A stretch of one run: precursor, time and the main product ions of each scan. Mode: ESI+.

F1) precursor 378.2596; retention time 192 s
#mz, abundance
109.101, 81
199.132, 1000
200.137, 133
318.228, 307
319.233, 47

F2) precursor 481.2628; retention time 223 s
#mz, abundance
481.263, 1000

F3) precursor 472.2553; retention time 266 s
#mz, abundance
133.087, 30
177.113, 64
178.113, 38
221.140, 35
233.073, 36
240.116, 45
284.136, 33
469.241, 48
469.747, 39
470.251, 33
470.750, 38
472.258, 1000

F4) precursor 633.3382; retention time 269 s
#mz, abundance
630.329, 111
630.818, 74
633.336, 1000

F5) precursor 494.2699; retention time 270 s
#mz, abundance
133.086, 48
166.091, 53
177.111, 69
491.263, 108
491.761, 41
494.268, 1000

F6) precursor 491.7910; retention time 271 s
#mz, abundance
133.085, 1000
177.111, 787
216.120, 652
221.137, 590

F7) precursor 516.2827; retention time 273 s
#mz, abundance
144.075, 68
177.112, 33
188.103, 46
277.089, 27
513.276, 51
513.774, 55
514.274, 29
516.283, 1000

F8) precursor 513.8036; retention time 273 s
#mz, abundance
131.070, 341
133.088, 399
144.078, 749
166.091, 296
177.111, 1000
262.121, 271
321.128, 306

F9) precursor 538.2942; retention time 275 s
#mz, abundance
133.085, 52
144.076, 35
166.089, 23
177.111, 50
535.289, 35
535.790, 39
536.289, 31
538.296, 1000

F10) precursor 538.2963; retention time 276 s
#mz, abundance
133.085, 59
144.081, 50
177.114, 56
451.505, 39
535.289, 49
535.784, 81
538.297, 1000

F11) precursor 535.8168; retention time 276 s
#mz, abundance
133.085, 1000
144.074, 651
166.084, 303
177.111, 424
188.100, 282
277.097, 284

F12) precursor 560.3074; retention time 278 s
#mz, abundance
133.084, 44
144.077, 56
166.092, 33
177.110, 58
188.102, 30
221.137, 29
557.308, 34
557.806, 28
558.316, 31
560.310, 1000

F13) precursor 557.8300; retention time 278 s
#mz, abundance
133.086, 656
144.076, 867
166.090, 473
177.110, 1000
233.069, 342
265.167, 221

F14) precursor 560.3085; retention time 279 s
#mz, abundance
133.085, 49
391.188, 55
557.298, 67
560.309, 1000

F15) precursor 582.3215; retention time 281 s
#mz, abundance
133.085, 41
177.111, 79
188.102, 30
579.304, 31
579.813, 36
582.319, 1000

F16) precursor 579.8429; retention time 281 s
#mz, abundance
133.088, 713
144.077, 787
166.089, 447
177.112, 1000
188.101, 407

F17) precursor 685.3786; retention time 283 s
#mz, abundance
525.289, 61
526.294, 74
569.312, 52
581.312, 45
682.371, 93
682.883, 82
683.364, 51
685.379, 1000

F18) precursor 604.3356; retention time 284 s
#mz, abundance
133.087, 72
144.074, 126
166.088, 74
188.101, 55
601.319, 62
602.321, 69
604.334, 1000

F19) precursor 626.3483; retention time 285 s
#mz, abundance
133.083, 97
144.074, 78
626.347, 1000

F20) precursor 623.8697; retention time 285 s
#mz, abundance
133.087, 1000
144.076, 805
166.088, 468
177.112, 542

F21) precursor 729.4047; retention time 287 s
#mz, abundance
133.086, 167
177.116, 48
569.316, 75
657.366, 52
726.395, 71
726.903, 58
729.405, 1000

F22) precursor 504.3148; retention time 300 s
#mz, abundance
125.095, 41
215.128, 1000
216.132, 164
504.313, 156

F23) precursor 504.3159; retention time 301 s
#mz, abundance
97.101, 56
107.089, 50
171.101, 47
215.128, 1000
216.132, 121
504.316, 133

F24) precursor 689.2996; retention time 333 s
#mz, abundance
689.298, 1000

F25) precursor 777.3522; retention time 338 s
#mz, abundance
777.349, 1000

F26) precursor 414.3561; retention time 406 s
#mz, abundance
99.042, 323
297.233, 393
307.264, 888
414.358, 1000

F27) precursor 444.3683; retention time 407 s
#mz, abundance
99.045, 185
119.086, 127
121.104, 77
147.116, 94
149.133, 76
175.148, 83
245.226, 112
263.237, 156
264.237, 75
307.263, 1000
308.265, 254
323.265, 74
325.275, 196
444.366, 416

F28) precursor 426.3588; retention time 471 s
#mz, abundance
95.086, 61
109.102, 47
307.263, 1000
308.266, 234
426.356, 196

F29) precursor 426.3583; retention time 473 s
#mz, abundance
95.085, 91
109.101, 51
307.263, 1000
308.266, 214
426.359, 187

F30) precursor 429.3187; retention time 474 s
#mz, abundance
95.085, 40
307.262, 124
308.268, 132
309.269, 62
426.354, 35
429.318, 1000

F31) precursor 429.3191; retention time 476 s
#mz, abundance
95.086, 39
107.088, 27
109.102, 25
113.966, 24
307.264, 239
308.266, 175
309.270, 50
322.311, 36
323.313, 80
324.315, 35
426.348, 30
427.356, 40
429.319, 1000

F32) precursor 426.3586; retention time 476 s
#mz, abundance
95.087, 46
307.263, 1000
308.266, 167
322.310, 923
323.313, 242
426.359, 158

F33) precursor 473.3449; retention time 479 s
#mz, abundance
471.354, 48
473.344, 1000

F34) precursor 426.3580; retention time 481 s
#mz, abundance
95.086, 81
109.101, 70
123.115, 99
135.114, 55
147.119, 46
163.145, 48
307.264, 1000
308.266, 277
322.310, 324
323.311, 92
426.356, 267

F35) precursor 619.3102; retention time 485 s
#mz, abundance
177.113, 40
499.364, 80
500.371, 32
617.363, 43
619.307, 1000

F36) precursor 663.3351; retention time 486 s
#mz, abundance
543.389, 38
544.387, 18
561.396, 20
661.392, 93
663.335, 1000

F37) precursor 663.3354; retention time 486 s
#mz, abundance
543.386, 78
544.392, 26
563.392, 29
661.395, 106
663.336, 1000

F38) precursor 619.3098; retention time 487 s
#mz, abundance
499.350, 101
500.357, 78
617.369, 157
619.311, 1000

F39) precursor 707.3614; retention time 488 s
#mz, abundance
587.410, 51
605.418, 41
606.432, 26
607.430, 63
707.360, 1000

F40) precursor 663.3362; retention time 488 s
#mz, abundance
177.111, 26
543.388, 58
544.401, 30
563.409, 33
661.397, 90
663.336, 1000

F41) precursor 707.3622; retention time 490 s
#mz, abundance
587.408, 54
607.418, 71
705.420, 39
707.362, 1000

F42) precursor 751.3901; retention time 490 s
#mz, abundance
650.453, 49
651.455, 63
751.387, 1000

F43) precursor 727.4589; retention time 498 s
#mz, abundance
727.461, 1000

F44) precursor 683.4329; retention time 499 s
#mz, abundance
597.304, 26
683.435, 1000

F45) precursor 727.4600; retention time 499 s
#mz, abundance
727.458, 1000

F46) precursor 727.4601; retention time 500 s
#mz, abundance
727.459, 1000

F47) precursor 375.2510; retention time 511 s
#mz, abundance
249.110, 48
283.261, 63
284.268, 102
373.347, 32
375.251, 1000

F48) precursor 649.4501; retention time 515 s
#mz, abundance
133.088, 12
284.266, 11
649.450, 1000

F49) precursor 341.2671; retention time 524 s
#mz, abundance
106.087, 35
341.267, 1000

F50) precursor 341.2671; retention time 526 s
#mz, abundance
106.091, 29
341.267, 1000

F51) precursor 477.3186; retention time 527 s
#mz, abundance
311.292, 96
312.297, 56
337.167, 57
357.208, 38
474.349, 102
475.356, 38
477.318, 1000

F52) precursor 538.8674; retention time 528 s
#mz, abundance
133.087, 78
215.128, 806
283.264, 1000

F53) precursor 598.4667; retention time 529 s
#mz, abundance
215.128, 1000
216.131, 128
217.128, 42
283.268, 42
309.278, 941
310.280, 156
311.286, 45
598.466, 269

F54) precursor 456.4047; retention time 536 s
#mz, abundance
337.311, 1000
338.313, 316
456.407, 216

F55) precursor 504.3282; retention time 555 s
#mz, abundance
133.087, 66
144.077, 62
166.092, 101
210.116, 45
333.190, 42
377.212, 59
501.827, 40
504.326, 1000

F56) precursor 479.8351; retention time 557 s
#mz, abundance
133.086, 1000
144.076, 927
177.113, 921
221.135, 540
283.163, 326
311.293, 415
333.188, 777
363.329, 348
377.216, 820
413.295, 320
437.243, 427

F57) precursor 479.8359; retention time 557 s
#mz, abundance
131.070, 274
133.085, 1000
144.075, 298
177.110, 423
221.139, 405
333.188, 272
375.199, 298
377.214, 268
385.246, 214
421.232, 222

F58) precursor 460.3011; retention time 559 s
#mz, abundance
283.261, 68
333.192, 106
457.294, 149
460.301, 1000

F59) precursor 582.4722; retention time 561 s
#mz, abundance
109.099, 89
199.133, 1000
200.135, 120
283.263, 52
309.279, 842
310.283, 185
582.475, 358

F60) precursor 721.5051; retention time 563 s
#mz, abundance
283.260, 96
721.505, 1000

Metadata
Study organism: Homo sapiens
Acquired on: maXis
Preparation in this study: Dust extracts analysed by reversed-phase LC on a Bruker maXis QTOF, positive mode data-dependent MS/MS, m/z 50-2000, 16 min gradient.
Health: no asthma
Material: child mattress dust
Study: Mattress Dust
MassIVE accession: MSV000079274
